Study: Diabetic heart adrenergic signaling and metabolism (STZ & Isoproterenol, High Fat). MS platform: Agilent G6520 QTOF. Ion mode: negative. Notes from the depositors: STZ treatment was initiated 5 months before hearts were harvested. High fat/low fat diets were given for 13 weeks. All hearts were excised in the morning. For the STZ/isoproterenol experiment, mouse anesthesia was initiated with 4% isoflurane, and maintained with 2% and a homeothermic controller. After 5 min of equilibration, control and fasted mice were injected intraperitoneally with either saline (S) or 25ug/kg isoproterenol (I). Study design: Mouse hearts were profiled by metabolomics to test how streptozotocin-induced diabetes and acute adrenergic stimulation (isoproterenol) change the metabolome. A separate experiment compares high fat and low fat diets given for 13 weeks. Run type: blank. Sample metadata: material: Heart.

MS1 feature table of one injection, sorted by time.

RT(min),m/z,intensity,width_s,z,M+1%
23.06,290.904,7.7e2,5,-,-
23.08,366.892,1.2e3,7,-,-
23.08,176.046,8.8e2,7,-,-
23.16,233.042,9.6e2,13,-,-
23.16,505.988,8.5e2,55,-,-
23.16,442.868,6.1e2,29,-,-
23.18,326.936,9.7e2,8,-,-
23.18,384.906,9.7e2,10,-,-
23.18,380.904,7.9e2,28,-,-
23.19,325.936,1.2e3,9,-,-
23.19,462.878,8.0e2,10,-,-
23.19,403.911,7.4e2,6,-,-
23.19,487.279,6.6e2,8,-,-
23.19,518.853,5.5e2,21,-,-
23.21,384.902,1.1e3,11,-,-
23.21,338.971,9.0e2,9,-,-
23.23,1010.006,6.8e2,151,-,-
23.23,332.911,6.3e2,7,-,-
23.26,518.846,5.9e2,47,-,-
23.29,120.038,7.0e2,43,-,-
23.29,693.971,5.7e2,14,-,-
23.33,138.941,8.3e2,6,-,-
23.33,176.043,7.0e2,11,-,-
23.33,270.900,5.5e2,19,-,-
23.34,487.285,8.1e2,45,-,-
23.34,500.840,7.0e2,94,-,-
23.34,197.956,5.9e2,18,-,-
23.36,283.264,1.0e3,95,-,-
23.36,98.952,5.8e2,48,-,-
23.36,215.913,5.7e2,5,-,-
23.37,275.104,6.1e2,22,-,-
23.39,461.271,9.4e2,40,-,-
23.39,289.911,8.4e2,40,-,-
23.39,332.915,6.2e2,23,-,-
23.41,176.046,8.9e2,36,-,-
23.41,1009.998,5.7e2,8,-,-
23.42,316.882,7.0e2,31,-,-
23.42,299.821,5.4e2,23,-,-
23.51,330.916,1.3e3,70,-,-
23.51,366.889,1.2e3,72,-,-
